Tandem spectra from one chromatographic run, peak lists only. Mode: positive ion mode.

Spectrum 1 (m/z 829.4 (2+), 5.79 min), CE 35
m/z	I
344.3	6.5
538.5	6.0
583.3	100.0
584.3	16.2
630.4	5.3
631.8	4.6
645.0	4.2
664.3	4.6
680.4	7.9
692.5	6.6
700.9	6.0
701.6	6.2
707.6	10.8
710.1	28.4
808.6	10.5
811.7	14.5
812.6	11.5
821.1	7.4
960.3	6.8
978.3	6.0
979.4	4.4
987.3	4.6
1057.6	14.0
1058.4	31.9
1059.4	13.4
1075.4	22.8
1076.5	6.1
1619.9	5.7

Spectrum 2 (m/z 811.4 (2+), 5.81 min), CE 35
m/z	I
308.2	2.5
439.0	2.1
456.2	2.8
538.2	1.8
666.1	12.4
671.2	2.4
680.1	54.6
681.0	9.0
722.4	5.6
723.1	9.2
728.1	3.2
736.6	100.0
737.5	18.3
788.1	14.8
789.1	3.8
793.2	6.6
794.0	3.9
801.6	3.0
802.2	4.0
994.5	4.4
995.6	1.9
1065.5	8.6
1066.5	4.2
1164.5	17.1
1165.6	9.2
1166.6	3.9
1221.6	6.2
1222.6	5.1

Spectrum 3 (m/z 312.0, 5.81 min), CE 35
m/z	I
177.0	4.9
179.1	2.3
180.1	1.6
182.1	1.7
203.9	23.9
204.9	1.4
206.0	9.3
208.1	1.7
209.1	3.7
210.0	6.5
211.1	6.1
227.1	2.5
241.9	2.3
244.0	1.3
246.1	58.8
247.0	12.2
248.0	31.5
249.1	4.8
269.2	2.8
270.0	52.9
282.2	2.2
283.0	6.3
284.0	100.0

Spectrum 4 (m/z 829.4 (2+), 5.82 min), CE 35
m/z	I
344.2	6.3
526.5	4.9
538.3	4.7
583.4	100.0
584.3	20.7
629.2	3.3
630.3	3.0
631.8	6.6
680.4	9.6
692.6	5.9
701.1	11.4
707.4	8.3
710.1	31.6
808.5	6.1
811.8	13.6
812.5	12.0
820.9	6.9
850.3	5.2
960.4	5.7
961.4	6.4
978.4	7.7
987.3	4.5
1040.3	3.8
1057.4	10.8
1058.4	34.2
1059.4	11.4
1075.4	21.8
1076.4	10.9

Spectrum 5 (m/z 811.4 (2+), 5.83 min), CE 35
m/z	I
308.2	3.7
456.3	3.8
666.1	17.5
666.9	3.7
679.8	36.7
680.5	52.3
681.4	5.6
722.6	17.5
723.5	5.3
727.7	6.2
736.3	79.6
737.0	100.0
737.9	11.5
788.1	22.4
789.1	10.2
793.8	12.1
801.8	7.4
802.5	3.1
994.4	6.1
995.4	2.9
1065.5	10.5
1066.4	4.6
1067.5	3.9
1164.5	21.7
1165.5	17.4
1166.5	5.2
1221.6	7.2
1222.6	6.5

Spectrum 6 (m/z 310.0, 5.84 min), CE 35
m/z	I
175.0	3.0
177.1	5.6
180.1	1.7
182.1	1.2
202.0	10.5
204.1	15.5
208.1	4.0
209.1	6.0
210.1	2.6
211.1	3.5
216.0	1.1
225.0	1.5
240.0	2.9
242.0	1.1
244.0	28.6
245.2	10.2
246.0	52.3
247.0	9.0
267.9	49.3
281.2	4.0
282.0	100.0

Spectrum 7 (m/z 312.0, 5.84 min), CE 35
m/z	I
177.0	4.3
178.1	1.1
179.1	2.7
180.2	1.0
182.1	3.4
204.0	18.9
205.3	1.9
206.1	9.2
208.2	3.4
209.2	3.2
210.2	5.4
211.2	5.6
227.0	2.5
241.9	5.0
244.1	1.3
246.0	65.1
247.0	12.7
248.0	28.5
249.1	4.4
268.0	1.5
269.9	56.4
281.9	1.5
283.3	13.9
284.0	100.0

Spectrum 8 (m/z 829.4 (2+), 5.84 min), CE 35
m/z	I
344.3	4.6
538.4	4.4
583.4	100.0
584.5	23.4
631.9	8.5
645.1	5.3
680.5	11.9
692.4	6.9
700.8	10.3
701.4	4.0
707.5	7.3
709.8	20.6
710.5	12.2
808.5	10.3
811.7	7.8
812.5	13.4
821.1	7.6
960.4	7.0
961.4	5.6
978.3	7.8
1040.3	6.0
1057.5	18.2
1058.4	34.2
1059.4	17.0
1075.4	20.9
1076.4	10.4
1619.9	4.8
1620.9	4.1

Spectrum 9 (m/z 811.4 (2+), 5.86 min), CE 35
m/z	I
308.2	2.7
439.2	3.0
456.2	2.7
665.8	6.7
666.5	7.1
679.8	28.6
680.5	26.5
681.4	2.9
722.3	6.1
723.1	8.1
727.8	5.0
728.5	2.5
736.5	100.0
737.5	18.7
788.2	19.3
789.2	5.2
793.1	6.4
794.0	4.7
801.7	6.4
994.4	3.9
995.6	2.4
1065.5	6.7
1066.5	3.9
1164.5	15.0
1165.5	10.4
1166.5	3.7
1221.6	6.2
1222.6	5.3

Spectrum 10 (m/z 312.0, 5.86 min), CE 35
m/z	I
177.0	6.8
179.0	3.7
180.2	1.1
182.0	3.0
203.9	22.6
204.9	1.8
206.0	10.2
208.2	3.6
209.2	3.6
210.1	6.5
211.2	6.4
218.0	1.4
226.9	3.0
242.0	3.2
244.1	2.0
245.3	7.7
246.0	60.2
247.0	17.2
248.0	36.2
249.2	4.0
268.0	1.2
269.0	5.1
270.0	52.1
282.1	1.5
283.2	17.9
284.0	100.0

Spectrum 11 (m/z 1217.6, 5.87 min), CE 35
m/z	I
750.2	35.6
1084.9	100.0
1102.6	38.4
1142.3	38.3
1158.8	56.6
1198.9	20.4

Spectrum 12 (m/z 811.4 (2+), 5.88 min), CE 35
m/z	I
308.2	4.3
456.2	4.2
666.1	20.0
667.1	4.4
680.1	92.7
680.9	11.8
681.5	5.3
722.5	17.7
723.2	14.5
727.8	7.1
736.3	95.3
737.0	100.0
738.0	8.5
787.8	14.6
788.6	26.1
792.8	3.8
793.6	11.6
794.5	3.6
801.8	12.5
994.5	10.1
995.5	3.0
1065.5	11.3
1066.5	6.0
1164.5	27.6
1165.5	19.6
1166.6	6.2
1221.6	13.7
1222.6	7.6

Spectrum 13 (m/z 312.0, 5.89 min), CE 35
m/z	I
176.4	1.0
177.1	5.4
179.0	2.1
180.1	1.0
181.9	2.2
203.2	1.4
204.0	16.3
205.0	1.6
206.0	8.9
208.0	2.8
209.0	3.0
210.1	5.9
211.0	5.4
218.0	1.0
227.0	2.1
241.9	2.2
244.1	2.0
246.0	59.1
247.1	14.4
248.1	29.0
249.2	3.7
270.0	51.0
282.0	1.2
283.2	11.5
284.0	100.0

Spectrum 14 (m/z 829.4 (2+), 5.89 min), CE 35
m/z	I
344.3	3.4
526.1	7.1
538.3	5.2
583.3	100.0
584.5	15.0
629.3	3.6
632.1	8.6
644.8	8.1
680.3	14.8
692.5	7.2
701.2	13.8
707.5	6.0
710.0	27.2
797.3	4.5
808.3	7.7
812.0	22.3
960.3	5.7
961.4	5.2
978.4	6.1
979.5	4.5
987.3	3.5
1040.4	5.1
1057.2	8.9
1058.3	40.7
1059.4	15.8
1075.4	22.1
1076.4	8.7
1619.8	4.2

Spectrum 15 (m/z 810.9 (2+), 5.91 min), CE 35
m/z	I
308.3	2.1
456.2	2.4
538.3	2.0
555.2	1.5
666.1	14.9
680.1	52.2
680.9	5.4
681.7	1.3
722.7	16.0
727.7	3.9
728.4	2.7
736.6	100.0
737.4	12.5
780.2	2.4
788.2	18.2
789.0	2.4
793.2	7.9
793.9	3.7
801.7	2.2
994.5	3.9
1065.4	6.5
1066.4	3.5
1067.5	1.3
1164.5	14.4
1165.5	11.2
1166.7	1.9
1221.6	7.8
1222.6	4.2

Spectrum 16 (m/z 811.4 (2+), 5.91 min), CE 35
m/z	I
308.2	1.8
456.3	1.6
538.3	1.6
555.3	1.6
666.1	12.2
667.0	3.1
679.9	27.9
680.6	26.4
722.6	11.4
723.6	2.7
727.8	3.9
728.4	1.9
736.6	100.0
737.5	20.0
788.2	18.0
789.3	1.5
793.2	8.2
793.9	3.9
794.5	1.8
801.7	5.9
994.4	3.4
1065.4	6.9
1066.5	3.5
1164.5	16.2
1165.5	9.1
1166.5	3.7
1221.6	7.2
1222.6	4.1

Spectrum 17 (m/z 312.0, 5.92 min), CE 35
m/z	I
177.1	5.6
179.0	2.3
182.0	2.4
203.3	1.4
204.0	17.9
205.0	2.0
206.0	8.7
208.1	1.8
209.0	3.6
210.0	4.8
211.0	7.1
218.1	1.4
227.1	2.4
242.0	3.9
244.1	1.1
245.3	5.6
246.1	59.5
247.1	13.3
248.1	30.1
249.1	4.2
268.3	1.2
269.9	50.3
282.2	1.5
283.0	9.5
284.1	100.0

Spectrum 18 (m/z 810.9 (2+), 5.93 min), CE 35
m/z	I
308.2	3.2
439.3	1.5
538.2	2.1
666.0	10.3
666.9	2.5
680.1	52.5
681.0	5.2
722.6	14.6
723.4	1.8
727.3	1.3
728.0	6.0
736.6	100.0
737.4	8.8
780.3	1.3
787.8	10.0
788.6	9.8
793.1	6.7
793.8	3.9
794.6	1.3
801.4	2.1
994.4	3.6
995.5	2.0
1065.5	6.0
1066.5	4.6
1164.5	17.8
1165.5	10.5
1221.6	6.0
1222.5	4.2

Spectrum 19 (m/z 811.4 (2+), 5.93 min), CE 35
m/z	I
308.2	2.8
439.0	2.0
456.4	1.7
666.1	13.3
666.9	2.7
671.6	2.2
680.0	42.8
681.0	13.0
722.6	10.5
723.5	3.3
727.5	4.7
736.6	100.0
737.5	22.5
788.2	20.6
789.3	5.3
793.3	8.1
794.2	4.1
801.7	6.6
994.5	3.8
995.6	1.8
1065.5	7.7
1066.6	4.5
1164.6	17.6
1165.6	8.9
1166.7	3.5
1221.5	6.9
1222.6	3.9
1223.7	1.9

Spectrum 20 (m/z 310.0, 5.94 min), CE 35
m/z	I
106.1	1.1
175.0	2.8
176.9	6.7
180.1	1.6
182.2	1.5
202.0	8.9
204.0	16.8
208.1	5.2
209.1	5.8
210.0	2.3
211.2	2.2
218.1	1.1
225.1	1.3
240.0	2.3
244.2	31.4
245.2	5.8
246.0	56.8
247.1	7.4
267.9	48.5
282.0	100.0

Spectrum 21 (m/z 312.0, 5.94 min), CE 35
m/z	I
177.1	5.7
179.1	2.5
180.1	1.0
181.9	1.9
204.0	20.0
205.4	3.2
206.1	6.9
208.3	1.9
209.1	2.1
210.1	5.0
211.1	6.2
218.1	1.3
227.0	1.8
242.0	3.1
243.9	1.4
245.3	5.4
246.0	61.5
247.0	12.1
248.0	29.2
249.1	4.0
269.3	4.7
270.0	49.0
282.0	1.1
283.3	11.7
284.0	100.0

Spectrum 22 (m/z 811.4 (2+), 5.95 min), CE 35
m/z	I
308.2	2.0
439.3	1.6
456.2	1.8
538.3	2.0
666.0	10.7
667.1	1.8
680.1	47.9
681.0	10.5
722.6	12.8
723.6	3.0
727.7	4.8
728.5	2.0
736.6	100.0
737.6	15.8
788.2	17.9
789.1	4.0
792.8	2.7
793.6	5.5
801.7	5.8
994.4	4.0
995.5	1.8
1065.5	6.7
1066.5	4.7
1164.5	15.6
1165.5	8.0
1166.6	3.3
1221.6	7.2
1222.5	3.5

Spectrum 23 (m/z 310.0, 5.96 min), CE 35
m/z	I
175.2	2.9
177.1	4.7
180.0	2.7
182.1	1.4
202.1	9.7
203.3	2.0
204.0	18.6
208.1	5.3
209.1	5.2
210.0	1.9
211.2	2.4
216.1	1.2
218.1	1.3
225.0	1.7
239.9	3.1
242.0	1.0
244.1	26.3
245.2	7.6
246.1	56.8
247.2	8.1
267.9	52.6
281.9	100.0

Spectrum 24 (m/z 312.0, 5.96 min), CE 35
m/z	I
177.1	5.9
179.1	2.4
182.1	2.2
203.9	19.8
204.9	1.8
206.0	10.3
208.1	3.0
209.1	5.8
210.1	4.8
211.2	5.9
226.9	2.3
242.0	2.4
245.3	4.8
246.1	59.6
247.0	15.0
248.0	30.8
249.1	4.2
269.9	55.1
282.1	1.5
283.2	15.1
284.0	100.0

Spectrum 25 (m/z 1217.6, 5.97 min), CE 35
m/z	I
396.4	30.9
450.6	22.4
567.4	23.6
608.3	100.0
765.6	32.1
779.3	34.7
780.4	31.9
972.4	23.5
1005.4	88.5
1185.6	30.7

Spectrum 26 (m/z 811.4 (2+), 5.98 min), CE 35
m/z	I
308.2	3.7
456.3	3.3
538.3	3.8
555.4	3.2
666.1	21.0
667.0	8.4
679.8	43.4
680.6	48.8
722.4	12.4
723.1	14.4
727.6	5.6
728.5	4.4
736.3	94.0
737.0	100.0
738.0	4.8
788.1	31.1
789.1	6.8
793.3	10.5
793.9	4.7
801.7	9.8
994.4	5.5
1065.5	13.1
1066.5	6.7
1164.6	27.8
1165.6	18.2
1166.5	6.0
1221.6	11.1
1222.6	7.4

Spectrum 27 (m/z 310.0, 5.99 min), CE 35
m/z	I
175.1	3.1
176.2	1.2
177.1	5.4
180.1	2.0
182.0	1.3
202.0	9.0
203.1	1.0
204.0	19.4
208.1	5.3
209.1	5.5
210.0	2.4
211.1	3.1
218.2	1.1
225.1	1.6
239.9	2.9
244.0	29.4
245.1	6.5
246.1	62.8
247.1	8.1
267.9	48.7
282.0	100.0

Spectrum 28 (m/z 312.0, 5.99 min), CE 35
m/z	I
177.1	5.5
179.1	3.4
180.0	1.1
182.0	2.8
203.1	1.5
204.0	18.4
205.0	1.6
206.0	10.3
208.2	1.8
209.1	3.4
210.1	5.5
211.1	6.7
218.1	1.8
227.1	2.4
241.9	2.8
245.0	2.4
246.0	62.1
247.0	13.7
248.1	32.3
249.1	5.7
269.0	3.4
269.9	54.6
282.1	2.3
283.2	13.5
284.1	100.0

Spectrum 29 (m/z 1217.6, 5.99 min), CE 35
m/z	I
435.3	64.9
608.3	49.2
750.2	83.7
780.1	59.2
893.4	58.1
972.4	40.0
973.7	31.5
978.0	100.0
1003.5	12.4
1082.6	48.5
1146.4	12.4
1185.4	37.8

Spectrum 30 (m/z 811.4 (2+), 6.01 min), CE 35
m/z	I
308.2	4.1
456.2	2.6
538.3	3.0
666.0	21.0
667.0	5.2
679.9	55.0
680.5	42.1
681.4	4.1
722.7	19.8
723.6	4.5
727.9	9.7
736.3	96.9
737.0	100.0
737.9	4.7
788.1	30.1
789.0	8.9
793.0	9.4
793.8	7.9
801.7	8.7
994.6	6.6
995.5	2.5
1065.5	13.5
1066.5	6.1
1164.6	28.7
1165.6	15.3
1166.6	6.8
1221.6	11.4
1222.6	7.1

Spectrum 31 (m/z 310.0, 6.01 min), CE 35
m/z	I
174.9	3.3
177.0	5.5
180.2	2.2
202.0	9.4
204.0	17.9
208.1	3.6
209.1	4.9
210.1	2.1
211.1	2.4
218.1	1.2
225.0	2.9
239.9	3.4
241.9	1.3
244.0	26.9
245.0	6.2
246.0	54.5
247.1	7.1
267.9	49.1
282.0	100.0

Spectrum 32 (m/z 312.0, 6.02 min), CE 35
m/z	I
177.1	8.1
179.0	2.7
180.1	1.2
182.1	2.1
203.9	23.3
204.9	1.9
206.1	9.3
208.1	2.1
209.1	2.8
210.1	6.6
211.1	8.2
218.1	1.7
227.0	2.0
241.9	3.0
244.0	1.8
245.2	6.2
246.1	55.3
247.0	19.5
248.0	31.9
249.0	4.5
268.0	1.3
269.9	57.9
282.0	1.9
283.1	14.5
284.0	100.0

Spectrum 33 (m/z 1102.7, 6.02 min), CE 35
m/z	I
339.3	9.1
372.3	3.2
391.2	4.1
485.3	22.5
486.3	20.0
487.2	6.2
504.3	4.3
598.4	3.1
607.3	11.9
608.2	7.0
633.3	3.3
647.3	26.0
648.3	23.3
665.2	100.0
666.3	85.3
745.2	3.6
746.4	4.2
834.4	3.3
874.5	3.1
891.4	5.4
892.4	15.8
893.3	5.5
971.5	6.8
989.6	5.1
1043.3	8.9
1044.4	22.7
1083.6	13.0
1084.7	35.4

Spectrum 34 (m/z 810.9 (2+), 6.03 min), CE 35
m/z	I
308.3	3.4
439.3	1.8
666.1	12.5
671.2	2.3
679.8	37.2
680.5	28.6
681.5	1.8
714.4	2.0
722.5	10.9
723.6	2.1
727.7	5.1
728.6	2.2
736.6	100.0
737.5	7.8
780.0	1.8
787.8	5.9
788.6	15.9
793.2	7.8
793.8	3.2
801.6	2.7
994.5	5.6
1065.5	5.6
1066.5	2.2
1164.5	14.3
1165.6	8.7
1166.5	2.8
1221.6	8.0
1222.6	3.8

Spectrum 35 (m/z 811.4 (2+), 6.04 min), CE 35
m/z	I
308.2	5.0
456.3	4.5
666.1	19.0
667.0	4.6
679.9	48.6
680.6	47.6
681.5	4.4
722.6	18.1
723.6	5.9
727.6	6.3
736.3	89.6
737.0	100.0
737.9	6.0
780.3	3.1
788.2	32.7
789.1	7.8
792.8	3.4
793.6	12.1
801.7	10.4
994.4	4.7
995.4	3.1
1065.5	10.4
1066.5	5.1
1164.5	24.6
1165.5	18.3
1166.6	4.5
1221.6	10.1
1222.6	7.2

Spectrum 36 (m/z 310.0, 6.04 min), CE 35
m/z	I
175.0	3.3
177.1	4.3
180.1	2.7
202.1	9.7
203.4	1.9
204.1	15.6
208.0	3.3
209.1	5.6
210.2	2.3
211.1	2.5
218.1	2.0
225.0	2.2
240.0	2.8
242.1	1.1
244.1	26.2
245.2	6.7
246.1	58.6
247.1	6.9
268.0	45.5
282.0	100.0

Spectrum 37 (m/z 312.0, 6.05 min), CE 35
m/z	I
176.8	5.8
179.1	2.4
182.1	1.6
204.0	18.0
206.1	9.9
208.2	2.2
209.1	4.2
210.0	3.9
211.1	6.2
226.9	2.9
242.0	3.0
244.0	1.1
246.0	58.2
247.1	9.2
248.1	30.0
249.0	2.8
269.9	56.3
274.0	1.1
282.1	1.1
284.0	100.0

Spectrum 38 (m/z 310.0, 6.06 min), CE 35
m/z	I
106.1	1.1
175.0	3.9
177.0	6.4
180.1	1.6
182.2	1.1
202.0	11.2
204.1	18.1
208.1	6.4
209.0	7.7
210.1	3.1
211.2	3.3
218.2	1.5
225.1	3.4
240.0	3.5
244.2	27.3
245.1	5.3
246.1	69.8
247.1	7.9
267.9	54.7
282.0	100.0

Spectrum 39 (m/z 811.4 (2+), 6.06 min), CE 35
m/z	I
308.3	3.4
439.3	1.6
456.2	2.0
538.3	1.8
665.8	6.8
666.5	7.0
680.1	52.9
681.0	9.0
722.4	6.6
723.1	7.2
727.7	3.9
728.6	2.2
736.6	100.0
737.5	22.5
787.8	12.5
788.6	12.0
793.2	6.4
794.0	5.8
801.8	7.3
994.4	4.4
995.5	2.0
1065.5	7.4
1066.5	4.7
1164.5	19.7
1165.6	9.5
1166.7	2.7
1221.5	6.9
1222.5	4.6

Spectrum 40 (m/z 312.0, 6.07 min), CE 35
m/z	I
177.1	6.2
179.1	2.8
180.2	1.2
182.1	2.6
203.2	1.5
204.0	20.2
205.0	3.1
206.1	9.4
208.1	2.3
209.1	4.2
210.1	5.8
211.2	6.3
218.1	1.6
227.0	1.8
242.1	3.6
244.0	1.8
245.2	6.3
246.1	58.5
247.1	20.0
248.1	33.4
249.2	4.8
268.0	1.9
269.2	8.1
270.0	48.0
282.2	3.9
283.2	23.2
284.0	100.0

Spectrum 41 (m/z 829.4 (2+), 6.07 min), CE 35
m/z	I
344.3	5.6
526.4	4.0
538.4	4.5
583.3	100.0
584.3	16.1
632.0	10.3
645.0	6.4
680.4	8.7
692.3	5.2
701.1	10.9
707.6	9.9
710.1	26.5
797.6	3.9
808.5	6.8
811.7	12.0
812.5	16.8
820.9	7.1
850.4	6.1
960.4	7.1
961.5	6.6
978.4	7.8
1040.4	6.9
1057.3	11.0
1058.3	45.8
1059.3	13.9
1075.4	24.2
1076.4	7.7
1619.9	3.9

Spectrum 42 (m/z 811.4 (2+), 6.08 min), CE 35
m/z	I
308.2	3.2
439.3	1.9
456.3	2.4
666.1	12.3
667.1	3.1
680.1	50.7
681.0	8.8
722.4	8.9
723.2	9.5
727.3	1.8
728.0	3.1
736.6	100.0
737.5	23.3
788.1	18.1
789.0	2.5
792.8	3.3
793.6	9.8
801.7	5.8
994.5	3.3
995.6	2.4
1065.5	7.7
1066.5	3.1
1067.5	2.0
1164.6	15.8
1165.6	9.6
1166.6	4.0
1221.6	6.2
1222.5	5.6

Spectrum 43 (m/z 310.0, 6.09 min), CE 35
m/z	I
175.0	3.4
176.9	6.4
180.1	2.1
202.0	8.3
204.0	19.7
208.1	4.1
209.1	5.9
210.1	2.8
211.1	3.3
218.1	1.5
225.1	1.7
240.0	3.2
244.1	29.8
245.1	6.3
246.1	59.6
247.1	7.2
268.0	54.8
281.9	100.0

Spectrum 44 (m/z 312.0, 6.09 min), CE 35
m/z	I
177.0	8.3
179.0	2.1
180.2	1.3
182.1	2.0
204.0	18.5
205.0	1.3
206.0	9.1
208.1	2.8
209.1	3.1
210.0	5.5
211.1	7.2
212.2	1.1
218.1	1.2
227.0	2.0
242.0	3.4
244.1	1.8
245.3	3.6
246.1	59.1
247.0	13.8
248.1	31.8
249.0	3.8
269.1	4.3
269.9	50.5
282.1	1.2
283.1	11.1
284.0	100.0

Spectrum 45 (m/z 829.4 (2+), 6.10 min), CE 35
m/z	I
344.4	5.9
583.3	100.0
584.4	18.3
629.3	3.5
630.4	3.5
631.9	10.9
645.0	8.1
680.5	8.6
692.3	6.5
701.2	14.0
707.5	8.9
710.1	31.3
797.6	6.3
808.7	7.0
812.0	21.2
813.0	4.1
821.1	4.4
850.4	5.7
960.4	6.0
961.4	3.8
978.4	8.0
987.2	3.6
1057.5	12.4
1058.4	34.2
1059.5	10.6
1075.4	26.2
1076.4	9.5
1619.8	5.8

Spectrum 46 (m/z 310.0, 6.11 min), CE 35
m/z	I
175.0	2.7
177.0	4.6
180.1	2.5
202.1	9.3
203.9	20.1
208.0	4.9
209.2	6.7
210.0	2.7
211.1	3.5
217.9	1.2
225.0	2.3
239.9	2.3
244.0	29.5
245.2	9.7
246.0	52.9
247.0	8.0
268.0	49.0
282.0	100.0

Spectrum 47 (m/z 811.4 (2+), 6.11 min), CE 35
m/z	I
308.2	5.2
666.1	13.8
667.2	3.8
679.8	42.7
680.4	36.7
681.0	12.4
722.7	17.8
723.4	4.3
727.9	5.7
728.7	2.6
736.3	66.1
737.0	100.0
738.0	5.7
788.1	27.0
789.0	6.5
793.1	9.9
794.2	6.4
801.8	8.6
994.5	5.2
1065.5	11.8
1066.5	7.5
1067.6	3.2
1164.6	19.8
1165.6	14.6
1166.6	5.5
1221.5	7.9
1222.6	6.8
1223.7	2.7

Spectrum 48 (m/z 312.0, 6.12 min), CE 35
m/z	I
177.0	5.6
179.0	2.0
180.2	1.4
182.1	1.8
203.2	1.8
204.0	19.6
205.0	2.6
206.0	9.1
208.2	3.1
209.1	3.5
210.1	6.1
211.1	7.3
218.0	1.6
226.9	2.1
242.1	2.3
244.0	1.6
245.2	8.4
246.1	54.9
247.1	22.7
248.1	32.6
249.1	3.9
267.8	2.0
269.1	7.0
270.0	46.2
282.1	3.2
283.1	24.5
284.0	100.0

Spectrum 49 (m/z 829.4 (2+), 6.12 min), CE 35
m/z	I
344.3	4.7
526.2	3.3
583.3	100.0
584.3	16.8
629.2	3.4
631.7	7.9
645.2	3.7
680.3	10.5
692.4	8.0
701.1	14.5
707.5	8.1
710.1	32.3
797.4	3.4
799.6	3.5
808.5	8.6
811.7	10.9
812.4	12.3
820.9	4.3
850.4	7.9
960.4	6.6
961.4	4.0
978.4	10.5
1040.2	5.1
1057.6	14.1
1058.4	36.2
1059.4	13.8
1075.3	23.4
1076.4	9.2

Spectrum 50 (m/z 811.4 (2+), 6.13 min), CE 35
m/z	I
308.3	2.1
456.3	2.7
609.4	1.6
666.0	8.4
666.7	6.0
680.1	45.4
681.1	7.8
722.3	8.9
723.2	6.7
727.9	4.8
736.6	100.0
737.5	21.0
787.9	7.4
788.5	9.8
789.4	1.7
793.3	6.1
794.1	5.4
802.1	5.7
994.3	2.9
995.3	2.4
1065.5	7.4
1066.6	3.4
1164.6	14.4
1165.6	8.7
1166.6	3.2
1221.6	6.1
1222.6	3.6
1223.5	2.0

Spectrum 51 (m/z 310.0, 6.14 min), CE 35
m/z	I
175.1	3.3
177.1	6.4
180.1	2.1
202.1	8.8
203.4	1.2
204.0	17.7
208.1	4.2
209.1	5.4
210.2	3.9
211.2	1.6
218.1	1.1
225.0	1.5
240.1	1.9
244.1	31.0
245.2	11.0
246.1	56.9
247.0	9.1
268.0	50.9
281.3	6.9
282.0	100.0

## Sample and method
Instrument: LTQ-FT (Thermo Fisher Scientific)
Sample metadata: a blank or control run
Study: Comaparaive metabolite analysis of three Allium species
